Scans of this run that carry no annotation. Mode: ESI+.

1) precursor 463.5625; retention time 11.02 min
#m/e  I
156.1400  4
177.0605  7
199.0704  4
215.0279  4
219.9839  4
243.0401  11
255.0478  4
283.1635  5
307.3551  11
308.2774  7
337.1339  66
338.1219  7
373.1099  4
377.1784  7
378.8035  4
385.3140  100
386.2953  8
399.2056  5
416.1861  5
421.1753  4
441.1549  4
441.6667  5
444.3409  5
445.2967  6
446.2945  5
454.0356  5
460.7360  5
462.0467  6

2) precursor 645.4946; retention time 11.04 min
#m/e  I
609.0913  10
610.1478  7
627.1052  100
628.1413  36
629.1313  17

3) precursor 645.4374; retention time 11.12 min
#m/e  I
609.1319  12
610.1534  7
611.1620  4
627.1731  100
628.1180  40
629.1397  13

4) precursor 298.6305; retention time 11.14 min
#m/e  I
110.8663  17
113.0225  20
115.9903  16
131.0220  24
185.9725  23
189.1797  33
191.1471  22
199.1468  21
203.1154  21
241.8655  57
255.0532  22
263.2033  47
269.0221  28
270.2897  28
277.7718  33
279.1744  100
280.0720  58
281.2092  31
290.9592  38

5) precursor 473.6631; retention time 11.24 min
#m/e  I
207.9624  19
241.2411  11
275.0533  15
288.7719  12
295.3384  32
303.2093  19
305.1025  28
342.2036  39
371.3965  9
373.1466  12
374.0862  23
375.2093  33
384.0865  10
402.2119  11
429.2949  24
432.2407  10
433.1550  100
436.3658  15
437.3429  12
452.6799  14
454.1166  11
455.1792  54
456.5146  18
457.2048  29
458.3441  12
459.2405  11
464.2124  41
464.6673  25

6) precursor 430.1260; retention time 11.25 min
#m/e  I
173.1933  3
187.0749  3
230.1504  4
268.1391  5
271.1396  4
286.0565  7
286.2196  5
294.2722  4
303.3329  3
304.2934  4
309.2508  3
311.3109  100
312.2448  16
324.1620  3
325.3018  6
342.1928  5
370.1164  3
382.2477  4
385.4194  3
409.1762  4
410.3128  23
411.2036  7
412.3550  14
420.2709  6
420.6815  3

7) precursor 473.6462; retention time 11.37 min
#m/e  I
274.1224  18
343.1968  20
348.0513  18
373.1505  81
393.0531  15
413.1030  15
417.2008  20
427.1685  14
428.4218  21
431.0276  32
432.9955  26
434.0403  20
437.2484  23
439.3906  15
444.2747  18
446.3927  16
448.0567  16
449.8987  15
451.7320  16
454.3692  76
454.9566  14
455.3156  97
456.3502  48
457.2059  24
459.3694  14
464.2773  100
464.7476  62
465.2825  39

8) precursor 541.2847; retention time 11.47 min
#m/e  I
177.0644  28
211.0854  11
221.0401  33
232.1157  12
243.0600  13
264.9125  9
298.1468  12
301.2150  14
323.1807  10
339.2096  12
345.7362  9
438.8034  12
439.2450  10
439.7476  37
440.1266  16
446.9602  13
447.2386  8
450.0783  11
465.3656  8
479.1154  8
523.5893  12
524.3130  26
524.5870  8
527.3046  14
530.4698  13
530.8153  92
531.2876  100
532.7769  9

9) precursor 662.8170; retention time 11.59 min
#m/e  I
196.0773  3
218.0158  12
236.1307  5
336.1465  84
337.1636  12
354.1514  10
449.2189  29
450.2164  5
549.2527  100
550.2214  25
551.1904  3

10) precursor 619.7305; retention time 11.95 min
#m/e  I
171.9281  9
206.9658  18
208.9662  12
315.2036  17
369.7093  10
389.1894  20
390.2265  71
391.1521  100
392.1041  11
393.2918  12
419.2042  20
437.1913  15
491.1156  24
499.2149  11
504.3512  19
514.2405  9
519.1523  28
544.9597  11
560.1125  11
575.1237  13
583.1929  16
600.1201  12
600.6757  10
600.8691  13
603.2405  11
609.6479  10
610.3631  10
611.4454  10

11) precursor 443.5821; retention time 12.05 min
#m/e  I
186.1992  95
201.1655  42
219.1630  32
261.0154  92
301.9910  45
310.1155  33
343.0533  30
343.8801  45
357.9633  29
367.2049  39
385.3031  29
389.2257  52
395.8515  38
396.3448  45
397.2325  33
398.0320  36
399.2522  34
409.1932  40
416.3655  36
420.8500  47
423.3643  62
424.1440  32
424.2968  36
424.5176  63
425.2498  100
426.2983  81
427.3564  59
441.2470  30

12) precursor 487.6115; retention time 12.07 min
#m/e  I
184.0531  37
210.9848  43
305.1249  43
347.0668  35
377.2148  46
382.0545  37
392.1781  44
393.2717  36
407.1711  42
422.1976  29
426.4394  100
427.1194  86
427.3607  57
429.3669  59
441.2267  50
442.1850  47
442.6982  35
444.1203  62
446.0575  30
453.9648  31
463.4100  43
467.4065  29
467.6799  36
468.3377  98
470.3744  42
471.0307  30
477.4281  29
478.1776  37

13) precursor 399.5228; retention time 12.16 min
#m/e  I
149.0531  19
172.9594  16
189.0568  39
191.0924  20
216.9974  29
253.1228  18
255.1469  17
270.8788  22
282.3033  14
293.9597  17
296.3365  26
301.2018  27
310.0087  35
311.2747  18
331.1899  34
343.2407  21
355.3645  47
356.3200  22
358.0888  69
363.2719  16
376.7093  14
379.0260  27
380.3404  100
381.3093  93
388.1476  26
389.1784  20
389.7403  16
395.8098  24

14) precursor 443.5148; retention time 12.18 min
#m/e  I
188.1073  32
213.0656  47
227.0285  23
229.0603  26
252.1753  26
261.0822  22
281.1654  37
282.1242  22
310.1389  100
311.0532  31
317.2409  21
354.1177  31
365.2971  35
367.1859  44
368.1641  28
370.4492  40
385.1468  35
397.1946  48
406.3364  30
407.2315  46
415.8724  27
421.2405  23
423.2274  43
424.2223  52
425.0912  35
425.3476  54
427.2874  45
441.7243  30

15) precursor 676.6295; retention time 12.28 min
#m/e  I
218.1422  10
336.1452  66
337.2260  15
350.1757  31
351.1550  10
449.1461  16
463.2114  20
481.1900  17
549.0163  8
549.2454  26
550.2401  10
563.2346  92
564.2655  17
565.2177  8
621.0770  30
622.2138  13
625.1435  11
626.1659  11
639.1666  91
640.2102  42
641.2590  9
643.1906  11
654.0334  9
657.1385  100
658.1042  31
658.4130  9
659.2200  12
659.5385  10

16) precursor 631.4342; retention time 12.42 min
#m/e  I
503.0461  5
529.0883  5
547.0908  10
569.1656  3
571.1848  3
585.2045  9
594.1145  5
595.1296  13
596.1338  5
612.1896  21
613.1403  100
614.1531  36
615.1080  6

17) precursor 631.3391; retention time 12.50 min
#m/e  I
529.0710  7
530.0984  4
543.1987  4
547.1072  11
548.0995  4
551.1414  4
552.2356  3
571.1942  5
585.1081  11
586.1509  5
594.1404  5
595.1154  14
596.1218  5
612.2289  9
613.1556  100
614.1213  43
615.1198  7

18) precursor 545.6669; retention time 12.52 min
#m/e  I
247.2616  24
281.0842  21
291.8344  34
307.1791  48
334.0820  62
337.0530  30
349.1193  28
354.3375  22
380.1780  46
411.1794  26
432.9911  37
439.0219  100
439.7099  39
447.4413  38
457.2718  23
469.3283  62
470.2723  25
472.2092  22
500.3696  51
501.3016  48
511.2744  35
521.1752  41
526.2893  66
526.9539  28
527.3918  65
527.6216  41
528.1912  50
529.7239  34

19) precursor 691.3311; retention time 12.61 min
#m/e  I
218.0643  4
232.1186  7
236.0526  5
336.1006  41
337.1940  7
350.1362  93
351.1320  23
354.1183  7
368.1616  10
410.2052  7
463.2195  33
464.2404  4
477.2943  13
478.3701  6
481.1764  5
563.2446  100
564.2182  23
565.2195  11
571.3053  5
577.2716  78
578.2428  26

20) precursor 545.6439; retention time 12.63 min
#m/e  I
210.0630  58
227.1012  20
254.0686  50
315.1669  65
337.1506  22
347.1624  24
349.1365  43
359.1879  24
363.0966  24
397.2574  24
417.2398  24
439.2070  100
439.6995  42
471.4261  34
473.2382  21
484.3930  31
500.1616  23
503.1876  37
510.3800  20
517.5148  21
521.9456  20
525.3010  26
527.2111  43
527.3972  39
529.1305  54
536.6083  28
536.7888  21
542.6686  22

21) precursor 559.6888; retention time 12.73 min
#m/e  I
269.1183  27
287.0843  25
304.1469  34
345.1156  24
348.9906  36
350.1472  58
369.2762  18
398.3655  27
403.2405  21
441.2547  19
447.2093  22
452.3660  62
459.1781  20
474.4595  25
477.0267  77
480.1042  19
481.2719  19
497.4362  28
511.4595  22
514.6511  46
515.2722  81
517.2097  40
529.8605  68
535.2408  39
536.9003  100
540.9597  18
542.3237  53
556.4596  26

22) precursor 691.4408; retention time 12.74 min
#m/e  I
336.2072  38
350.1832  63
409.2961  16
463.3219  18
464.2589  24
481.2023  38
483.2096  19
537.5652  16
563.2803  100
564.2323  18
566.1976  14
571.2451  22
573.2949  19
574.3676  26
575.3464  73
577.1993  34
578.2435  37
585.3680  15
632.2466  18
646.3762  17
647.3873  19
649.2231  15
671.3209  16
671.5380  17
672.3289  18
673.3263  25
674.1028  15
689.4299  21

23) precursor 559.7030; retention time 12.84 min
#m/e  I
305.0222  49
315.8675  37
370.1469  47
399.1783  36
419.1467  49
440.3661  100
441.2123  32
448.2411  47
466.9908  36
479.0538  33
489.3343  40
497.4283  37
501.2096  57
504.9593  77
505.3393  40
507.1469  33
513.1576  33
515.2931  68
517.0221  61
518.0536  52
523.3344  51
531.4607  42
541.0589  85
541.2343  38
541.6481  41
542.2770  81
543.2653  62
548.7457  42

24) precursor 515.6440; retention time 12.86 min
#m/e  I
171.0218  27
205.1154  30
300.9937  51
305.0578  48
306.8668  34
355.2716  23
361.3654  29
363.2137  24
391.2757  39
414.2405  26
433.1473  37
444.4905  35
453.0567  37
454.2719  27
461.3122  32
463.3666  25
469.3831  26
475.0217  23
479.2989  100
491.5213  31
496.2728  34
496.5144  34
497.2030  42
498.3362  26
499.1172  37
505.3799  44
506.1783  38
507.1472  50

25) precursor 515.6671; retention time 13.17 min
#m/e  I
206.1142  15
218.1107  5
284.2296  13
286.1469  20
302.9295  63
305.0688  24
305.3427  8
439.2091  31
443.3680  100
455.1762  17
457.3967  22
469.5200  10
470.2052  6
471.3232  62
474.1474  18

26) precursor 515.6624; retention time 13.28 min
#m/e  I
177.1517  40
240.2405  32
256.1721  62
257.2523  45
261.1532  41
284.2175  33
289.1781  52
322.1664  37
341.0853  32
349.2077  33
372.2735  58
384.1576  36
395.3030  32
398.3027  33
399.3679  26
410.2094  32
438.3654  28
447.1472  26
471.2901  100
472.9187  43
479.3436  32
495.1507  26
496.4921  83
496.9885  40
497.6670  32
498.2583  29
499.2376  38
507.6207  37

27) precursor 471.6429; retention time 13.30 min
#m/e  I
142.8623  14
151.1468  9
161.0341  10
176.9933  11
212.9828  21
214.0237  19
247.0926  9
261.0547  10
330.1801  11
344.1779  14
351.2260  31
352.4205  6
365.9905  9
367.3972  16
384.0529  7
391.3401  100
393.1472  13
399.2405  10
399.8656  12
401.1506  8
413.6781  10
428.2879  11
437.3654  13
440.2720  11
441.3030  11
452.0927  10
455.3662  10
463.8655  12

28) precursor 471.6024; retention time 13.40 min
#m/e  I
300.2971  38
323.2944  25
329.1699  41
330.7211  25
338.1345  100
339.1804  80
341.2164  67
359.2419  42
361.2708  45
372.1951  26
379.2663  36
385.3002  33
386.1886  48
391.1501  60
395.9987  25
421.2100  25
425.3168  29
427.1491  28
429.1993  24
434.2154  64
445.2832  37
452.3033  49
454.2436  60
455.3120  24
462.0227  26
462.3683  30
463.2747  39
469.3370  30

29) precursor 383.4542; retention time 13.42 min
#m/e  I
174.8354  4
194.0523  4
227.9906  4
243.1935  5
307.1382  3
318.2405  4
324.2354  5
336.1538  14
339.1212  14
340.1667  43
341.1279  100
342.1178  23
354.8110  4
359.1548  4
359.3441  6
359.9158  11
360.3166  6
361.0706  7
362.3164  5
363.2167  6
364.1410  11
364.4175  8
365.2189  11
366.2551  5
366.8714  5
367.9607  5
374.7329  6
378.4283  4

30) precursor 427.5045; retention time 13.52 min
#m/e  I
134.0218  10
149.0347  10
217.1483  10
257.1405  15
259.0844  10
259.7406  10
261.0405  19
283.0492  10
301.0606  14
303.0535  13
309.2877  56
310.3787  15
339.0931  45
341.3663  20
345.2858  14
358.9281  11
363.1221  21
363.3048  14
369.2057  23
371.3564  14
381.2395  22
391.1888  48
393.1498  13
397.2695  10
408.2676  32
409.2413  100
410.3322  77
417.2268  10

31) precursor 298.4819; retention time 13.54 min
#m/e  I
114.1469  47
128.0219  23
138.1154  22
140.0772  25
159.1465  30
187.0520  19
211.9281  30
230.2717  60
251.0975  19
252.1649  28
254.1152  21
256.1469  83
261.1948  27
279.1734  100
282.3028  18

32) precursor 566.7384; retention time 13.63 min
#m/e  I
239.0531  3
267.0669  4
285.3330  5
341.2706  100
342.2585  21
359.1587  3
385.6577  16
387.2523  97
387.7348  55
388.2117  44
388.7396  26
389.3348  4
415.1884  5
416.0536  3
417.1430  4
433.3054  6
435.2218  5
439.2739  7
471.0539  5
489.2723  4
493.1002  4
507.2167  3
509.0771  3
509.2898  4
511.0536  5
547.1680  6
551.3003  15

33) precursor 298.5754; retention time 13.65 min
#m/e  I
127.1439  24
139.1760  20
145.0523  44
159.1778  41
173.0218  100
191.1466  47
197.8347  44
198.9282  40
206.0842  49
225.2080  27
243.1155  75
250.0849  28
253.1160  26
255.0875  34
256.0220  58
263.2769  25
266.2408  45
268.1475  59
270.1466  68
278.9596  70
280.2407  50
280.8989  52
281.2738  86
288.1466  96

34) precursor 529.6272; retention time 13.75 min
#m/e  I
217.0841  8
247.3031  8
261.0535  10
277.0530  15
284.2105  14
334.0840  8
351.1503  8
360.3024  100
361.3430  54
391.2719  12
393.1786  9
417.2401  9
446.0533  25
448.2195  20
449.2639  57
450.3026  8
456.7600  15
477.1789  11
483.0848  12
485.1951  11
485.4362  8
492.4280  7
493.2099  12
508.8412  10
511.3845  23
512.7404  7
513.5645  14
519.7982  13

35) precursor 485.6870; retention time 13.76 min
#m/e  I
197.0532  34
214.0221  25
233.0844  25
255.1480  83
256.1351  100
275.0367  24
283.1548  30
299.1472  30
301.0538  27
305.0347  26
338.9999  25
341.2425  41
346.0840  32
354.1339  27
424.4906  27
438.0558  50
441.2878  44
444.9598  40
446.9591  28
455.1795  40
465.3835  31
466.2492  26
466.7710  24
480.5367  28
480.7940  25
481.5045  84
482.2455  25
483.2587  36

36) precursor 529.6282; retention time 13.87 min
#m/e  I
195.0428  24
303.2031  28
335.2679  24
349.1542  57
360.3098  63
361.4374  24
399.2359  37
417.2427  45
448.2276  60
449.1789  100
450.1344  29
461.0194  39
468.3729  32
470.3759  38
482.2736  48
483.3238  61
485.2542  24
486.3480  45
487.4225  30
493.2621  44
499.6859  29
501.2801  24
510.3582  31
511.2434  35
511.4297  24
512.3914  89
513.3862  32
526.4493  27

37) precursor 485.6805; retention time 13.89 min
#m/e  I
175.0286  46
176.9963  43
217.1512  60
255.1616  84
305.1022  51
313.2625  59
317.2161  43
329.1599  70
339.1718  42
365.1174  47
395.1154  38
411.2544  41
413.2459  40
426.3375  47
427.3105  65
429.2340  62
431.3058  51
439.3235  47
441.0052  49
445.1518  57
455.8671  51
463.8094  42
466.3733  100
467.2913  96
468.1153  44
469.2834  70
470.2036  71
474.3657  40

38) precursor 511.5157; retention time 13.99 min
#m/e  I
255.0658  65
256.2678  52
260.1305  20
283.0129  22
283.2935  48
284.2951  62
327.1502  100
338.0313  21
399.3069  37
418.3923  24
451.4118  22
453.3579  40
459.3445  21
461.2855  33
462.2109  36
463.1800  50
464.2399  21
465.2231  24
467.2576  30
469.0746  21
477.2942  52
491.2872  23
492.3556  43
493.2409  70
494.3600  48
495.2893  39
502.4022  24
509.2096  25

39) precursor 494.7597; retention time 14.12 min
#m/e  I
197.0705  8
202.0531  8
239.1258  7
270.3028  100
271.2689  14
283.1436  17
293.1147  8
298.2819  15
323.1774  7
327.1780  10
337.1864  10
381.2498  53
382.2027  10
383.3467  9
413.3280  10
447.1469  10
448.3431  7
449.3089  11
453.1567  8
461.2224  7
475.2645  7
476.5310  22
477.3252  36
478.3724  36
479.0986  8
479.5020  11
489.6593  7
492.3360  10

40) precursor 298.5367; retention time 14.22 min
#m/e  I
199.0533  48
200.1158  42
213.1165  32
226.1152  28
242.1159  15
252.8026  17
261.1952  81
263.1469  49
268.2462  37
269.1455  8
270.3344  88
275.1783  18
279.1501  63
284.3029  100

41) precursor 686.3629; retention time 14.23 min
#m/e  I
485.7407  4
513.3331  4
515.3597  9
593.3809  4
642.3850  6
648.5115  9
649.1428  3
649.3906  6
649.6456  4
651.4084  5
652.3170  6
666.6154  100
667.6275  44
668.6713  12
669.6818  3
684.3508  8

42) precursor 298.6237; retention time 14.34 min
#m/e  I
159.0222  57
183.2096  62
184.9259  11
187.0508  14
192.0209  12
198.1458  20
198.9606  28
214.2356  100
244.1468  40
251.2407  93
252.7762  96
253.1243  31
256.2404  24
256.9273  12
262.1155  38
274.8616  6
280.1429  6
281.0519  16
281.9901  11

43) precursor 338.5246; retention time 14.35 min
#m/e  I
109.1036  5
111.1010  5
121.1212  3
123.1368  5
125.0861  9
135.0852  10
137.1082  5
149.1509  9
151.1264  5
156.1452  6
163.1222  13
167.2010  4
177.1685  6
191.1522  7
205.1491  5
207.1260  4
209.1871  3
212.1600  7
219.2013  5
226.2260  4
247.2918  10
254.2645  5
282.1226  6
296.3533  5
303.2717  79
304.2078  17
321.2521  100
322.3081  18

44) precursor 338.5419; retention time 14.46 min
#m/e  I
107.0966  8
110.9663  5
121.1006  11
123.1320  8
125.1247  11
135.1722  14
137.1584  6
149.1123  17
170.9525  7
177.1612  9
191.2108  7
205.0959  6
209.1849  6
212.2712  6
225.0247  12
233.2009  7
240.1858  6
247.2045  7
254.2391  6
265.0002  5
268.2307  9
278.9822  5
296.3460  9
303.3211  80
304.3236  6
321.3169  100
322.3115  13
327.1956  7

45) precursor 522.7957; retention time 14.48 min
#m/e  I
255.1639  15
270.3392  95
271.2376  12
283.2006  7
296.2953  10
297.1355  8
298.2811  100
299.3244  23
323.1962  10
329.2098  7
351.2049  22
377.1616  7
382.2432  7
407.2712  14
465.3381  16
475.1454  13
477.3006  13
478.3422  9
479.3791  12
482.0464  10
489.3805  8
493.1353  6
503.2167  6
503.4026  7
504.3781  13
504.9195  9
505.2638  11
506.3977  10

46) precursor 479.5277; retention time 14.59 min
#m/e  I
197.0486  100
198.0390  7
228.0545  6
242.1470  5
297.3343  6
326.3970  8
348.8343  6
378.3980  7
381.2784  7
388.7107  9
407.3031  7
409.0997  14
412.2717  6
422.2852  6
431.9586  6
443.2590  6
445.1814  7
457.3720  21
457.7278  8
457.8869  7
458.3272  19
459.0754  9
459.3225  11
461.2496  11
462.2943  6
463.3470  9
467.5218  5
469.2648  15

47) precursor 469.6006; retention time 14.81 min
#m/e  I
173.1390  31
202.1781  47
270.1171  36
271.2702  57
274.1782  35
283.1050  56
299.7215  45
307.7405  32
309.2092  38
328.0850  56
328.7093  34
337.2119  53
340.0824  40
342.2405  41
355.2022  35
358.1243  37
376.1470  44
393.7108  33
401.1605  31
408.2431  33
420.2581  65
427.8037  32
434.2711  100
441.2094  40
442.2407  59
451.2589  61
452.2623  35
456.2095  41

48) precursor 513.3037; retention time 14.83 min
#m/e  I
199.1154  23
255.1034  100
256.2049  67
257.2130  49
261.1615  16
274.9904  19
284.2368  13
289.2095  17
312.2095  21
323.1962  36
327.1330  56
347.2426  15
352.3343  26
357.1167  16
369.3346  13
373.0844  23
429.3347  19
430.0526  14
458.3807  33
465.1911  13
467.3536  13
468.3802  26
477.3626  38
491.0853  22
493.3969  13
495.0096  16
495.3786  42
511.2977  26

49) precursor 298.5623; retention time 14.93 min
#m/e  I
110.9719  50
117.1149  24
131.0828  17
150.0530  100
152.9271  8
158.0830  11
198.8653  16
199.0856  91
199.9910  32
212.1778  25
219.2406  73
242.0521  27
243.0484  46
252.8614  4
255.2407  22
268.2147  39
270.2717  30
270.8970  60
274.9262  7
279.1841  33
282.8613  9
292.9269  10

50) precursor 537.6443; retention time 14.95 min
#m/e  I
197.0912  10
213.0886  10
255.1318  100
256.1542  9
425.3085  4
441.2053  4
477.4439  3
491.2306  3
497.2608  31

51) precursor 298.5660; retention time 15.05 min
#m/e  I
107.0834  10
109.1042  3
110.0837  26
111.1454  26
129.0219  100
141.0262  27
147.9903  70
150.0282  19
150.1784  10
152.8958  10
199.9264  19
214.2406  48
215.0218  47
227.1157  60
232.9292  12
240.0845  18
250.8088  28
251.0665  14
252.7426  12
253.0858  36
254.3037  26
256.2773  84
268.2171  77
270.3017  18
278.9905  20
280.0533  41
280.2487  21
296.1704  40

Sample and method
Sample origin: Fungi
Mass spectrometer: amaZon X
Preparation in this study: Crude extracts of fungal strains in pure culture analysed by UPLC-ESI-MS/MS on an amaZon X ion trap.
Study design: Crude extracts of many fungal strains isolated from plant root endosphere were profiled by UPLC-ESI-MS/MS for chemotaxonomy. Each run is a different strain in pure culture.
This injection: material: crude extract of pure fungal culture; setting: root endosphere isolate; method: UPLC-ESI-MS/MS, amaZon X
Study: Metabolomics-based chemotaxonomy of root endophytic fungi - UPLC-ESI-MS/MS dataset
Repository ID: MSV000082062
